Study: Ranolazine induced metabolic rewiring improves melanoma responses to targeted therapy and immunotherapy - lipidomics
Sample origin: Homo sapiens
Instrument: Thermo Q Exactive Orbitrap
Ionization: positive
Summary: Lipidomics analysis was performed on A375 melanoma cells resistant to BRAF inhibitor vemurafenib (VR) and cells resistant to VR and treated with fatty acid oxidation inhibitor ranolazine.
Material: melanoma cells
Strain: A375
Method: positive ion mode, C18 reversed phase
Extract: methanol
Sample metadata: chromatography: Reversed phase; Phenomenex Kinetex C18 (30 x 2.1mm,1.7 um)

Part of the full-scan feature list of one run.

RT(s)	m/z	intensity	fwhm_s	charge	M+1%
223	406.244	6.5e4	65	-	-
223	299.259	6.5e4	68	-	-
223	399.238	5.7e4	64	-	-
224	988.925	3.0e5	6	1	61
224	183.102	2.9e5	106	-	-
224	290.160	2.7e5	102	-	-
224	334.186	2.6e5	101	-	-
224	141.139	2.6e5	105	-	-
224	169.170	2.5e5	97	-	-
224	183.186	2.4e5	101	-	-
224	179.107	2.4e5	107	-	-
224	198.149	2.3e5	101	-	-
224	211.133	2.1e5	112	-	-
224	181.123	2.1e5	106	-	-
224	227.128	2.1e5	115	-	-
224	267.159	1.9e5	106	-	-
224	157.086	1.7e5	104	-	-
224	215.128	1.5e5	106	-	-
224	341.196	1.3e5	115	-	-
224	362.218	1.3e5	109	-	-
224	325.201	1.2e5	109	-	-
224	237.149	1.2e5	131	-	-
224	135.084	1.1e5	107	-	-
224	285.170	1.1e5	96	-	-
224	241.144	1.1e5	101	-	-
224	269.175	1.1e5	102	-	-
224	243.123	9.8e4	96	-	-
224	175.112	9.7e4	100	-	-
224	269.139	9.6e4	95	-	-
224	278.160	9.1e4	68	-	-
224	281.175	8.4e4	68	-	-
224	185.081	8.2e4	95	-	-
224	329.196	7.7e4	65	-	-
224	186.113	7.5e4	68	-	-
224	187.097	7.4e4	68	-	-
224	383.207	6.7e4	63	-	-
224	235.133	6.6e4	66	-	-
224	288.181	6.4e4	66	-	-
224	307.191	6.4e4	64	-	-
224	346.223	6.1e4	64	-	-
224	270.170	6.0e4	66	-	-
225	171.102	2.3e5	110	-	-
225	336.202	1.9e5	102	-	-
225	256.264	1.9e5	94	-	-
225	301.165	1.1e5	93	-	-
225	274.165	1.1e5	101	-	-
225	199.097	1.0e5	101	-	-
225	229.144	9.7e4	100	-	-
225	295.191	9.5e4	102	-	-
225	381.228	6.8e4	65	-	-
225	273.134	5.9e4	65	-	-
225	350.218	5.5e4	63	-	-
225	313.238	5.3e4	65	-	-
225	351.217	5.3e4	64	-	-
226	343.212	5.9e4	64	-	-
226	286.165	4.6e4	60	-	-
226	339.217	4.5e4	64	-	-
226	430.244	4.5e4	63	-	-
226	452.250	4.4e4	60	-	-
226	191.143	4.4e4	65	-	-
226	486.343	4.4e4	60	-	-
226	415.233	4.4e4	60	-	-
226	127.123	4.2e4	67	-	-
228	253.144	1.3e5	128	-	-
228	260.150	8.8e4	96	-	-
228	323.186	7.3e4	68	-	-
228	242.139	6.6e4	66	-	-
228	300.181	5.0e4	63	-	-
228	364.233	4.3e4	57	-	-
229	383.243	6.3e4	65	-	-
229	474.270	4.9e4	63	-	-
229	337.274	4.1e4	59	-	-
229	441.248	3.8e4	25	-	-
229	317.160	3.6e4	57	-	-
229	444.259	3.5e4	27	-	-
230	213.112	1.1e5	106	-	-
230	532.313	4.2e4	57	-	-
230	259.118	3.8e4	63	-	-
230	462.234	3.6e4	59	-	-
230	156.158	3.6e4	56	-	-
230	399.202	3.5e4	63	-	-
230	170.154	3.2e4	7	-	-
232	464.250	5.6e4	64	-	-
232	298.165	3.7e4	63	-	-
232	217.123	3.6e4	17	-	-
232	171.138	3.4e4	10	-	-
234	311.149	4.5e4	67	-	-
234	379.213	4.1e4	57	-	-
234	402.212	4.0e4	53	-	-
234	534.329	3.6e4	7	-	-
234	544.385	3.5e4	18	-	-
234	520.277	3.4e4	25	-	-
234	548.345	3.2e4	12	-	-
236	210.085	3.4e4	22	-	-
238	291.196	3.7e4	53	-	-
238	296.186	2.9e4	8	-	-
238	233.118	2.7e4	12	-	-
240	227.092	2.8e4	10	-	-
241	211.097	6.2e4	68	-	-
241	530.334	3.3e4	30	-	-
242	278.176	2.9e4	12	-	-
243	213.191	7.2e4	60	-	-
243	279.196	3.4e4	13	-	-
245	239.225	1.1e5	70	-	-
245	397.332	3.6e4	50	-	-
245	241.222	3.3e4	12	-	-
245	434.313	3.1e4	12	-	-
245	494.297	3.1e4	22	-	-
246	227.207	8.2e4	56	-	-
247	252.228	5.1e4	53	-	-
249	193.086	4.1e4	57	-	-
249	321.170	3.3e4	10	-	-
250	472.292	3.8e4	53	-	-
251	310.202	3.3e4	14	-	-
251	546.330	3.1e4	5	-	-
253	476.250	3.9e4	55	-	-
253	576.376	3.6e4	29	-	-
253	331.285	3.1e4	16	-	-
255	436.234	3.7e4	55	-	-
255	181.134	3.7e4	17	-	-
255	217.123	3.2e4	9	-	-
255	182.142	2.9e4	8	-	-
256	377.216	1.8e5	93	-	-
256	238.213	5.0e4	51	-	-
256	170.154	3.4e4	29	-	-
256	385.186	3.1e4	13	-	-
258	436.270	2.8e5	93	-	-
258	486.306	3.6e4	31	-	-
259	266.139	3.1e4	18	-	-
259	233.118	2.9e4	7	-	-
260	500.322	3.6e4	51	-	-
260	500.359	3.4e4	16	-	-
260	225.185	2.9e4	16	-	-
263	373.187	3.9e4	59	-	-
263	276.181	3.8e4	61	-	-
263	275.149	3.5e4	14	-	-
263	372.275	3.2e4	14	-	-
263	534.365	3.1e4	17	-	-
264	454.266	3.9e4	57	-	-
264	548.380	3.6e4	43	-	-
266	530.370	3.7e4	55	-	-
266	414.285	3.5e4	26	-	-
266	353.269	3.2e4	12	-	-
266	256.155	3.0e4	9	-	-
267	418.223	3.8e4	31	-	-
267	502.302	3.5e4	42	-	-
268	313.180	4.0e4	60	-	-
268	271.118	3.0e4	14	-	-
268	562.324	3.0e4	12	-	-
270	255.123	8.6e4	91	-	-
270	167.071	7.7e4	93	-	-
270	794.585	5.1e4	46	-	-
270	504.281	4.5e4	60	-	-
270	348.166	3.5e4	53	-	-
270	314.160	3.4e4	37	-	-
270	310.202	3.1e4	20	-	-
271	273.170	4.2e4	39	-	-
271	441.248	4.2e4	22	-	-
271	401.218	3.9e4	23	-	-
271	781.573	3.7e4	31	-	-
271	335.222	3.4e4	18	-	-
272	268.999	4.0e4	17	-	-
272	238.144	3.3e4	17	-	-
272	427.233	3.3e4	21	-	-
272	239.201	3.2e4	23	-	-
273	276.145	7.9e4	69	-	-
273	437.274	7.9e4	66	-	-
273	290.082	6.4e4	42	-	-
273	352.197	5.9e4	63	-	-
273	230.139	4.3e4	63	-	-
273	681.484	3.9e4	46	-	-
273	428.250	3.9e4	57	-	-
273	518.370	3.7e4	43	-	-
273	414.234	3.6e4	23	-	-
273	365.196	3.5e4	22	-	-
273	418.208	3.5e4	25	-	-
273	400.232	3.4e4	13	-	-
273	349.202	3.2e4	13	-	-
275	285.134	5.0e4	65	-	-
275	390.249	4.6e4	60	-	-
275	322.186	4.0e4	59	-	-
275	306.192	4.0e4	60	-	-
275	372.202	3.8e4	52	-	-
275	297.207	3.3e4	14	-	-
276	247.051	1.0e5	66	-	-
276	780.570	7.4e4	56	-	-
276	320.171	6.3e4	68	-	-
276	422.240	4.4e4	61	-	-
276	450.307	3.6e4	33	-	-
276	494.297	3.5e4	8	-	-
276	217.123	3.5e4	20	-	-
276	548.308	3.4e4	46	-	-
277	237.113	5.0e4	64	-	-
277	259.154	4.4e4	64	-	-
277	486.306	3.2e4	9	-	-
279	181.086	1.0e5	104	-	-
279	132.133	5.9e4	63	-	-
279	263.165	4.3e4	57	-	-
279	274.274	3.9e4	34	-	-
279	256.118	3.8e4	17	-	-
